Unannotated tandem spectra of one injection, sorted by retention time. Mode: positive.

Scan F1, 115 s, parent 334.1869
97.113 (40)
99.045 (18)
109.137 (25)
113.147 (26)
115.137 (34)
149.137 (20)
157.118 (18)
167.101 (15)
169.070 (28)
171.128 (47)
257.264 (16)
299.235 (23)
316.327 (28)
317.163 (100)

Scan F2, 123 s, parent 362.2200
97.122 (6)
99.064 (11)
101.134 (8)
111.146 (6)
113.125 (11)
157.084 (10)
285.219 (6)
299.114 (8)
302.137 (9)
303.009 (6)
327.228 (19)
344.249 (23)
345.229 (100)
362.218 (29)

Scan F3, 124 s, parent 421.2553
92.990 (52)
105.918 (52)
109.065 (81)
132.174 (48)
159.006 (57)
161.897 (65)
286.911 (54)
305.339 (53)
333.245 (100)
403.260 (78)
403.334 (71)

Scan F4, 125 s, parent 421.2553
301.174 (8)
305.259 (8)
307.230 (7)
321.151 (8)
333.296 (9)
357.250 (7)
359.318 (7)
361.202 (26)
363.119 (17)
377.125 (8)
386.159 (7)
403.207 (100)
404.312 (21)
415.210 (29)

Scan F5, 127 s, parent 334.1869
97.042 (46)
99.019 (17)
101.128 (46)
109.043 (21)
111.077 (17)
113.100 (49)
141.148 (19)
149.113 (27)
157.106 (19)
167.080 (27)
169.168 (34)
171.193 (52)
316.119 (47)
317.148 (100)

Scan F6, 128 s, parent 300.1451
212.228 (6)
237.098 (12)
240.109 (5)
254.180 (10)
258.770 (6)
265.329 (5)
272.117 (5)
282.157 (54)
283.180 (100)

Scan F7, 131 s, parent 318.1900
97.040 (11)
99.030 (18)
101.063 (7)
133.092 (7)
155.156 (7)
157.055 (26)
169.168 (12)
177.092 (14)
199.211 (19)
221.137 (34)
243.164 (20)
265.199 (11)
283.077 (9)
301.016 (100)

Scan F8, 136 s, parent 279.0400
183.078 (45)
195.172 (3)
197.100 (46)
201.076 (63)
205.096 (4)
215.066 (75)
219.133 (2)
229.039 (16)
233.224 (2)
236.164 (5)
243.031 (21)
247.023 (54)
261.019 (100)

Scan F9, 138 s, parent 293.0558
197.074 (36)
215.090 (93)
229.096 (1)
243.005 (13)
261.012 (100)
275.045 (60)

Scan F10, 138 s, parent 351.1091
159.135 (12)
171.168 (44)
210.152 (66)
211.161 (42)
218.175 (40)
245.137 (19)
291.073 (15)
293.088 (50)
308.233 (24)
315.298 (12)
332.378 (52)
333.291 (100)
334.162 (14)
341.892 (11)

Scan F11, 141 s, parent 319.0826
157.149 (12)
221.237 (20)
221.948 (12)
243.284 (17)
255.225 (9)
257.116 (13)
259.227 (26)
273.227 (14)
276.151 (15)
287.165 (9)
288.829 (12)
300.061 (22)
301.267 (100)
302.179 (66)

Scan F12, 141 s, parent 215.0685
71.033 (6)
83.110 (17)
97.019 (11)
101.079 (26)
119.067 (100)
137.142 (4)
165.028 (12)
183.037 (3)
185.080 (4)
197.055 (6)

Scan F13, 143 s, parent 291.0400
127.024 (1)
165.069 (3)
195.056 (1)
213.057 (76)
258.975 (100)
273.113 (5)
274.124 (1)

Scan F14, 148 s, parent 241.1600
133.111 (17)
135.138 (21)
150.011 (23)
169.089 (8)
171.212 (8)
177.125 (10)
181.035 (100)
195.087 (17)
198.086 (45)
199.101 (8)
205.138 (18)
209.080 (17)
223.130 (70)
224.096 (18)

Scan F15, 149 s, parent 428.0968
239.192 (3)
255.118 (5)
269.220 (4)
295.127 (6)
312.222 (4)
315.000 (100)
316.135 (4)
346.061 (9)
368.377 (4)
369.169 (4)
410.234 (9)
411.222 (16)
418.758 (7)
420.326 (4)

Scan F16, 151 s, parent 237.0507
87.119 (7)
104.007 (5)
118.998 (19)
159.102 (9)
162.052 (5)
163.178 (8)
172.963 (7)
177.191 (5)
179.158 (9)
195.154 (6)
201.152 (8)
204.977 (100)
219.132 (48)
220.140 (9)

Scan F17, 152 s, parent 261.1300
165.119 (2)
183.031 (90)
197.055 (1)
201.153 (2)
225.072 (4)
228.979 (100)
229.990 (2)
243.142 (3)

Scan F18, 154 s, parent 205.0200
93.120 (4)
96.854 (7)
129.050 (6)
133.100 (5)
147.003 (15)
159.189 (10)
160.167 (7)
161.095 (15)
163.199 (26)
167.182 (27)
172.162 (84)
173.019 (28)
177.143 (31)
188.179 (100)

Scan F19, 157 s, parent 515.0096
104.993 (33)
186.996 (100)
269.000 (52)

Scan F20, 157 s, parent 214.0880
136.074 (2)
150.090 (38)
151.097 (3)
153.064 (1)
199.064 (1)
214.088 (100)

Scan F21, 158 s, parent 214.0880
113.007 (2)
150.080 (100)
151.136 (2)
153.149 (4)
156.171 (2)
158.014 (1)
167.176 (2)
170.149 (1)
177.190 (2)
185.163 (3)
186.067 (7)
195.197 (7)
196.148 (12)
197.089 (2)

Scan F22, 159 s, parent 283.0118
89.124 (31)
111.146 (6)
133.159 (70)
177.182 (100)
195.171 (34)
201.045 (8)
208.166 (18)
209.167 (17)
213.228 (8)
223.113 (39)
239.187 (21)
251.118 (7)
265.121 (46)
266.122 (9)

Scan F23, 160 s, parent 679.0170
104.992 (11)
186.996 (48)
269.000 (100)
351.003 (2)

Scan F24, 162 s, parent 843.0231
514.951 (14)
596.954 (4)
677.279 (2)
678.944 (100)
759.663 (1)
760.951 (38)

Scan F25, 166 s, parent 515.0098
104.992 (33)
186.996 (100)
268.999 (49)

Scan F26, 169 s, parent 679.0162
104.992 (12)
128.954 (4)
186.996 (50)
268.999 (100)
292.960 (2)

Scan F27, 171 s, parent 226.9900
63.031 (13)
86.115 (3)
125.068 (3)
137.106 (4)
144.961 (79)
166.161 (10)
167.131 (11)
169.058 (30)
181.168 (7)
185.202 (3)
191.189 (9)
199.127 (4)
209.138 (35)
210.167 (100)

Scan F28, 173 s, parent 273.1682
133.085 (60)
191.131 (6)
209.156 (5)
213.117 (13)
215.158 (12)
217.198 (6)
229.190 (5)
241.089 (8)
245.270 (6)
254.232 (5)
255.220 (100)
256.209 (17)

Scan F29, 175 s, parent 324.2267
246.029 (1)
248.264 (1)
249.214 (100)
250.225 (2)
262.198 (1)
263.319 (2)
264.134 (3)
265.132 (1)
266.208 (2)
278.231 (2)
292.232 (2)
294.330 (1)
306.147 (11)
307.190 (8)

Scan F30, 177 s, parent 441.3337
102.082 (30)
128.144 (2)
140.125 (22)
184.186 (58)
258.181 (14)
301.240 (12)
302.218 (16)
311.194 (3)
341.262 (100)
367.216 (2)
380.338 (6)
381.206 (3)
383.141 (2)
423.296 (7)

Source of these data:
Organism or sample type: Homo sapiens
Instrument: LTQ Velos ETD
Method: lipidomics LC-MS/MS positive mode
Clinical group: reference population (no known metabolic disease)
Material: cerebrospinal fluid
Dataset: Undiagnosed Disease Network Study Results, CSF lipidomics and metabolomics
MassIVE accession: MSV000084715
